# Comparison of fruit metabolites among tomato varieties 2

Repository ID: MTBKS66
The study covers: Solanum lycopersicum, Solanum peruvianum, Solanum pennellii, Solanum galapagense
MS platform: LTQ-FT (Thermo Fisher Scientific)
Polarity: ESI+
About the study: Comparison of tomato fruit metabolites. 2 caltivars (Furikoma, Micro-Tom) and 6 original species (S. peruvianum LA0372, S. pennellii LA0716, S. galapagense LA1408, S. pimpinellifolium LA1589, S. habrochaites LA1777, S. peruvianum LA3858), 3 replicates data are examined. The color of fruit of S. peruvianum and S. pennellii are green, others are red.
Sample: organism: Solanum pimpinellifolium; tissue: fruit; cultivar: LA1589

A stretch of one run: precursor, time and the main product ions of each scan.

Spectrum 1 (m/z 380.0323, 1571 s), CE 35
311.9387	999

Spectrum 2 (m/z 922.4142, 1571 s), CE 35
905.9187	186
905.0706	206
904.1622	585
903.1613	114
890.4462	155
886.3483	307
878.4108	137
854.5594	75
843.7304	178
827.0013	91
825.6347	114
791.0634	107
789.6078	194
780.7586	132
778.0941	63
760.3058	961
721.9418	305
677.8736	70
656.1376	110
598.3340	999
514.1266	127
501.3392	68
495.2346	314
492.9150	94
476.4672	83
457.3312	377

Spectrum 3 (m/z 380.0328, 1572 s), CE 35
311.9192	999

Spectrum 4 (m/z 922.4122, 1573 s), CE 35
904.7856	108
904.0522	549
894.1280	106
889.9338	63
886.1942	136
878.4630	85
876.1404	134
868.1880	213
829.0051	138
818.5259	68
790.2061	202
772.6129	225
769.4207	152
760.2973	604
759.2259	322
757.1471	128
742.2800	999
730.2638	108
690.2556	209
680.3120	244
677.6100	90
674.3082	171
598.6718	517
582.5915	75
580.4058	360
578.3680	158
553.6465	37
547.1797	413
526.5077	134
471.1588	75
433.3104	37
408.3797	54

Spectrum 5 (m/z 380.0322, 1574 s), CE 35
311.9899	999

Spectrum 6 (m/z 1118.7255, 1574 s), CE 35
1100.5710	660
1027.7604	519
956.7321	205
938.4692	519
937.3011	369
876.2142	999
872.3210	169
851.6124	634
810.6451	157
777.3883	245
672.1848	506
649.6978	327
647.1367	841
614.1742	513
555.0087	207
430.1324	466

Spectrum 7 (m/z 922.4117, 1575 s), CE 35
904.2713	704
890.3655	251
886.2778	59
849.6766	116
826.6279	66
825.4754	159
810.8063	294
804.0037	89
799.7437	108
798.2333	100
793.3122	132
789.9811	999
780.5405	291
760.1028	986
742.2894	231
735.3735	336
730.0823	127
729.1622	150
684.2052	145
679.0707	88
678.1570	361
674.3209	149
664.0350	179
650.5217	133
622.5009	77
603.1334	203
598.4631	408
580.3146	220
566.1248	129
562.5908	97
558.3448	497
544.7333	162
523.2399	137
435.4573	118
382.2152	125
360.0301	60

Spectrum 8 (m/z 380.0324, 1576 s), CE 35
311.9285	999

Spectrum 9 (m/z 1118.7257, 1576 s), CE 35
1074.6776	104
956.1434	999
938.4865	466
794.4858	256
774.2802	263
749.4893	111
610.2953	58
421.0842	132

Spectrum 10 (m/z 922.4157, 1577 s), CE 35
904.3996	791
903.6771	197
890.1010	180
885.9188	172
869.0024	130
860.5329	158
826.7062	54
810.4266	93
801.3848	138
789.9398	944
776.3780	109
769.2795	100
760.1966	828
747.7125	197
742.1891	972
726.1342	164
705.2032	490
696.1456	464
690.3549	361
679.0922	63
650.5057	181
620.2800	277
613.5046	129
598.3005	999
596.4427	127
580.1873	141
579.2895	41
566.9205	155
565.8227	65
539.3211	146
515.3878	157
363.3500	103
320.1801	70

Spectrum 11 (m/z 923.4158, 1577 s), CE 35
905.7578	119
904.9633	999
893.6516	237
891.6671	766
891.0201	746
887.2512	971
879.3144	261
855.4163	256
825.4275	375
823.6928	148
810.4541	451
791.0390	273
761.4911	703
751.0298	321
745.4526	273
743.2642	235
729.2302	644
698.0834	234
696.6328	167
667.2921	483
663.5414	180
639.6832	107
613.1388	267
599.3120	427
573.5179	140
563.3954	305
531.5028	161
395.2195	272
277.8523	413

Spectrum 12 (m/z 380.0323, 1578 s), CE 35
311.9041	999

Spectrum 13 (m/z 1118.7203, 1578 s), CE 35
1100.3767	243
1074.1658	201
1064.1732	999
1060.4866	748
983.9888	256
955.9963	640
945.8899	281
936.7572	116
917.5023	371
850.9585	364
832.1132	477
794.3546	745
598.1790	130
396.6754	810

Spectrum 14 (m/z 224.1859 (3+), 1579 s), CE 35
226.2112	18
214.7541	11
208.1123	470
207.1321	999
206.2249	194
200.9317	21
199.2124	17
196.9669	119
196.1696	28
194.1343	39
193.3540	34
189.1777	17
188.0401	22
187.0966	20
183.1009	128
182.2116	51
179.3421	16
178.2254	77
168.2355	15
165.3642	21
164.2044	14
161.1655	86
160.1663	19
158.9920	16
154.1811	18
148.3742	14
138.2780	13
122.2423	11
118.1275	19
108.9980	21

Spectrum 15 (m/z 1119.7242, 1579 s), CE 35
1101.4729	908
1091.6118	88
1090.2832	180
1086.9590	282
1075.3301	464
1013.9896	180
1001.2773	103
994.4246	455
957.2720	999
945.2594	233
939.3518	72
925.3915	133
913.7179	354
808.6608	231
795.2123	752
787.3505	197
777.3425	165
767.4275	126
751.6378	247
694.8517	92
690.6764	265
681.4413	201
654.6477	325
633.4738	153
534.6365	121
316.2363	84
315.2660	44

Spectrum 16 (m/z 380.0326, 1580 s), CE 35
311.9675	999

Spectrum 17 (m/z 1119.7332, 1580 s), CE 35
1101.1642	204
1075.3506	191
1069.4421	44
1057.6016	252
1056.7231	30
1031.3384	107
1009.8015	154
999.2477	41
957.2356	999
939.4865	57
934.3014	90
913.6615	53
894.9225	124
857.3126	77
853.5795	33
829.5695	98
795.3541	648
794.0236	81
777.4255	95
751.5246	112
733.3959	54
732.7910	105
673.4944	70
639.6658	35
584.1818	105
552.4313	72
531.3204	43
459.3303	36
348.6990	81

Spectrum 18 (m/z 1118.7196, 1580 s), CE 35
1100.4792	999
1030.2190	695
956.2018	529
939.2626	721
899.8138	291
865.4426	134
794.2371	525

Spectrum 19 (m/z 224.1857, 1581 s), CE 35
215.2732	51
211.9584	28
210.0905	38
208.1541	624
207.1622	999
200.9408	45
198.9946	17
197.0953	115
196.1236	24
193.0120	32
190.0107	20
188.1893	14
186.9976	16
183.0302	417
178.1813	107
164.8602	23
160.9758	48
159.1559	13
154.1239	11
151.0634	11
150.1552	20
146.1913	13
142.1057	24
92.8702	11
77.0939	18

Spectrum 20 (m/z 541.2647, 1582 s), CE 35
533.3533	38
529.2109	23
527.1481	13
525.6830	409
524.9294	111
523.2144	37
519.7092	45
510.8094	38
509.6900	626
505.3073	30
503.9700	12
498.8102	14
497.9155	390
493.3235	15
492.4450	16
491.3780	999
489.5445	37
486.0656	11
485.4512	13
483.8275	46
482.0956	164
475.7958	27
474.8301	70
466.9006	17
461.1317	11
456.2359	113
404.7581	48
396.4020	21
379.0944	26
293.2889	23
285.0188	10
278.1959	34
275.3042	18
251.2824	11

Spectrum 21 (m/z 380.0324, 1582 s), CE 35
311.9854	999

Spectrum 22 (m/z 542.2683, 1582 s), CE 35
532.6749	81
531.4850	53
530.5013	94
529.8845	95
526.5643	459
524.1099	156
520.5098	113
511.0848	254
510.3314	944
509.2261	62
506.0866	64
504.5499	59
500.0958	63
499.0958	179
498.2431	183
492.8657	101
492.0515	999
483.8009	117
481.4240	59
477.8370	125
476.3699	74
462.5671	62
460.9857	71
458.1783	110
428.1863	56
421.3666	52
418.7830	54
405.3083	52
397.7255	90
348.2147	78
342.1589	129
327.3682	50
314.7670	82
308.1034	61
301.2753	59
294.1266	143

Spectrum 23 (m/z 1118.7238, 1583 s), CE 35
1100.4391	436
1082.6127	169
956.4067	999
955.0455	79
938.3038	349
838.5070	247
794.6294	142
793.5558	146
792.6121	62
681.6023	116
606.1915	125
592.5380	31
430.0621	142
392.3289	176

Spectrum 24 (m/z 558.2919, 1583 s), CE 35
547.7407	42
546.6561	315
541.1237	47
540.2713	60
537.4433	658
522.7503	74
515.2803	109
513.6163	62
509.1151	88
506.6690	86
503.3262	132
493.4393	32
487.2314	51
486.2324	42
476.9344	192
475.0932	65
472.9423	57
471.7014	999
468.1454	39
467.2464	44
466.3998	53
465.7743	159
462.4114	678
461.2717	33
459.8928	53
456.9166	81
456.2421	102
433.7172	40
420.6746	35
417.8473	44
412.2275	41
407.8691	50
395.9916	35
370.8979	50
347.7335	42
274.9325	44

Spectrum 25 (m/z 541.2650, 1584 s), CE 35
533.1606	57
529.6044	92
525.8915	595
525.0659	82
523.5217	39
522.8279	58
520.4354	28
519.4146	52
510.8599	27
509.8707	799
498.3795	161
497.6803	136
492.3066	43
491.5124	999
489.8991	19
487.1463	28
485.5139	17
484.3324	45
483.6677	18
482.2465	168
479.5082	35
476.6968	33
474.8346	144
462.2631	16
461.4996	25
460.3015	18
457.4849	21
456.1375	167
454.0747	60
453.3923	20
406.7857	27
405.3299	38
404.6860	44
349.0811	20
293.3082	88
275.1747	52

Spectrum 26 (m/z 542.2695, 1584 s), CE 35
531.5731	55
530.5595	219
526.7158	999
525.3594	167
524.1786	305
521.1984	281
510.8066	450
509.8229	451
506.2909	89
498.3631	647
492.3244	663
491.5828	205
482.4152	52
479.9907	116
460.7423	190
458.2672	55
456.1075	78
429.1512	58
408.8850	127
405.9993	161
402.3551	83
391.3027	139
384.3475	82
383.1479	63
376.6578	165
362.0935	75
350.3987	65
332.7293	88
294.1787	307
293.3168	199
268.9728	99
260.1700	126
259.2475	81
184.0418	70
171.1710	77
166.2041	49

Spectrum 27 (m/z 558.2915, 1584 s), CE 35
550.6039	46
546.5742	333
542.9451	72
541.3116	79
540.5552	103
539.6450	46
538.4333	41
537.4826	301
533.4345	60
532.2103	51
522.7847	54
517.3700	25
514.8928	52
513.8011	44
510.1110	25
509.2012	97
503.4546	200
499.1311	38
497.6944	67
493.3548	47
489.5875	118
476.8290	83
473.7470	37
472.4989	36
471.6560	999
466.4933	53
462.4139	992
456.4163	55
422.8704	49
420.1653	43
406.7825	38
395.8083	29
317.9739	28
309.0424	25
265.0798	25
244.8674	32

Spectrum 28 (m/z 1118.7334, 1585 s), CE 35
1100.3171	999
1064.5354	441
988.5162	340
955.4647	854
938.5436	123
904.4628	193
891.6318	183
832.9236	713
794.4666	702
570.4227	204

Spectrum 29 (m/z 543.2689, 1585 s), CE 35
534.5942	213
524.9033	741
509.6548	90
507.3976	169
500.9980	258
499.3112	186
497.7849	279
497.1594	133
492.9954	468
489.0550	342
483.0573	116
480.2945	95
479.2584	231
469.9808	93
463.6883	252
461.9001	339
451.0099	163
441.1173	123
437.2766	167
433.2238	170
427.3647	257
414.3495	999
407.3862	188
403.3898	208
381.0756	686
363.1116	92
349.1832	125
320.7750	95
314.2896	381
308.1429	353
294.1848	96
277.2975	208
269.0844	176
254.9751	112
199.8274	163
184.1276	219

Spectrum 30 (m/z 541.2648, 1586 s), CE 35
533.2380	12
529.2825	56
526.3024	34
525.6755	525
523.3174	44
520.2496	39
510.6080	14
509.8314	583
505.2862	29
504.2957	32
498.3730	121
497.7242	199
496.1937	15
492.0676	73
491.4086	999
489.1562	25
485.7505	14
484.2653	54
483.4129	17
482.3560	46
480.6716	14
479.1196	20
475.3542	48
466.1994	17
461.2949	24
457.1744	36
456.1343	82
453.9858	73
438.2810	11
406.9652	36
404.9949	117
390.7178	19
383.1810	14
293.2451	70
278.8192	12
259.1739	11

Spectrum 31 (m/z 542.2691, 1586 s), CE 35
533.6530	84
531.2745	88
529.9357	146
527.6340	154
526.4638	750
524.2231	765
521.4451	175
520.6397	211
510.4774	416
502.9146	152
499.7308	155
498.3004	275
492.2291	999
482.9694	369
477.2986	175
468.8576	204
462.2932	70
461.6512	92
458.4644	124
457.3660	132
456.5161	68
455.1517	71
392.3191	86
380.1401	153
371.4471	70
363.3669	74
355.3328	155
354.2595	213
320.1901	63
294.2424	395
285.1744	66
251.1730	114
232.2719	67
199.1353	85
184.2071	82
171.1921	70

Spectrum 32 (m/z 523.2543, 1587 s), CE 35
507.1351	19
504.9473	348
496.3945	51
487.1800	139
479.1998	195
478.4600	43
477.2723	22
469.3495	17
465.1790	30
462.4313	34
461.1152	168
449.5369	35
442.9838	85
441.8908	29
401.0725	33
383.4303	34
372.9033	19
361.1339	28
345.3159	26
328.2479	18
310.8562	27
299.3130	35
275.1547	999
257.1198	149
254.7872	22
245.0564	30
238.9172	18
227.1703	23
218.9888	27
217.0559	39
215.1691	57
191.1030	63
175.1826	23
165.1127	18
161.1194	22
153.8654	37

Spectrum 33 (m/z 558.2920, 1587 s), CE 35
546.6820	337
544.0727	37
542.4205	49
540.4017	129
539.6832	48
537.4763	594
536.5708	41
531.3597	80
525.7935	30
522.5515	28
521.3089	25
515.1171	61
513.8352	45
511.2087	33
509.4550	136
503.2681	183
500.1269	34
497.3146	24
489.8578	27
485.7360	23
484.3330	22
480.5293	28
478.9133	72
476.7028	145
465.6932	51
463.1011	23
462.3900	999
456.7316	117
456.0977	93
439.2056	30
416.1570	32
410.2250	29
397.2442	38
396.3154	23
332.3245	34
245.1370	21

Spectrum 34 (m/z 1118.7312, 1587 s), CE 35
1100.6455	129
1082.2880	302
1072.7540	493
956.4449	999
938.4094	351
912.8662	185
903.4818	353
810.2952	86
809.3362	150
794.5074	403
793.3622	291
776.5216	273
773.4244	411
719.0453	706
649.2113	190
629.2654	238
610.3627	99
519.0688	317

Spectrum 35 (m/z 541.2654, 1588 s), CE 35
533.6544	27
529.9865	19
529.1786	67
526.3464	15
525.6025	507
523.8547	17
522.9981	35
520.1197	67
519.4800	19
517.1361	11
510.5192	55
509.7021	825
498.9229	29
497.9354	292
495.2147	28
494.3111	22
492.6775	32
491.3431	999
489.5712	32
488.8732	39
485.5350	12
484.3731	15
483.7164	47
482.1315	158
478.3473	11
475.1419	79
457.3347	13
456.2768	123
454.1649	40
453.5164	108
406.7809	33
405.0046	82
384.0533	15
368.6922	12
340.8861	15
275.2755	30

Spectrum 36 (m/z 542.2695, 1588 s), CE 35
533.3922	67
526.5604	999
525.3752	70
524.0401	342
520.9678	134
511.2104	113
510.2944	940
508.9316	93
498.1397	793
492.5322	524
491.8625	794
488.2354	89
485.0781	137
483.1826	350
481.1077	100
479.1478	85
476.8849	117
473.9567	119
468.6871	348
461.1912	105
460.1823	86
459.0054	102
445.9448	144
442.9153	90
404.9594	95
384.3828	73
383.2665	68
380.3475	147
341.3387	90
337.2788	60
307.1152	74
294.1429	277
293.0823	200
286.9813	73
258.2270	254
235.2190	76

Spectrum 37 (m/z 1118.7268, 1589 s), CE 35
1101.4276	213
1100.6123	720
1099.9607	181
1086.3788	450
995.2407	86
992.3879	222
956.2004	999
940.3102	193
919.2941	286
900.4412	69
870.9255	168
851.4570	303
827.7201	138
794.4417	224
668.1879	63
481.4520	264

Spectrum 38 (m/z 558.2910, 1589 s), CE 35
548.6122	76
546.7077	439
545.6690	76
541.4827	131
540.3309	115
539.6749	87
537.4692	852
536.4767	97
531.6227	77
527.4787	45
523.0540	89
515.3937	91
514.1583	88
509.8679	49
502.9584	302
498.5579	67
497.4866	187
489.2946	55
477.3753	131
476.7490	836
476.0703	71
473.6533	63
467.8932	73
466.4103	61
465.6948	239
463.4218	68
462.3962	999
457.0347	70
456.3609	165
405.3141	62
367.7026	46
367.0459	45
364.2137	56
359.3602	60
347.2306	65
275.0492	59

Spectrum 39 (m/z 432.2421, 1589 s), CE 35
422.7636	65
415.2613	315
414.3005	999
400.3937	222
397.0178	96
396.3886	243
388.2596	103
386.3565	296
384.9129	146
383.1202	65
382.2414	88
379.8929	53
378.4547	87
377.1690	118
369.3075	88
353.8799	112
351.2811	233
348.2095	58
347.3795	71
341.7359	72
314.1293	78
312.2636	76
311.1634	455
308.2100	151
298.7313	142
293.1989	561
291.7105	164
283.9013	61
273.1301	511
260.1234	70
255.1481	91
238.1603	150
222.1592	73
172.8893	186
167.0179	67
155.0443	197

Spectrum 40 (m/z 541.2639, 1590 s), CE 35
533.4616	18
529.4418	84
528.4930	12
525.7829	334
524.7431	65
523.4008	45
522.6887	17
520.5615	17
519.8013	68
514.2725	19
511.2857	35
510.5013	43
509.7754	609
504.4634	11
497.9525	415
492.8889	15
492.0794	81
491.4284	999
489.9808	14
489.1921	37
485.9700	15
485.1569	15
484.0019	81
482.2727	136
475.7766	24
474.8458	68
457.1888	25
456.3237	85
453.9734	36
416.7943	15
415.0909	12
407.1758	60
404.9110	63
308.2510	15
293.1046	35
256.2251	12
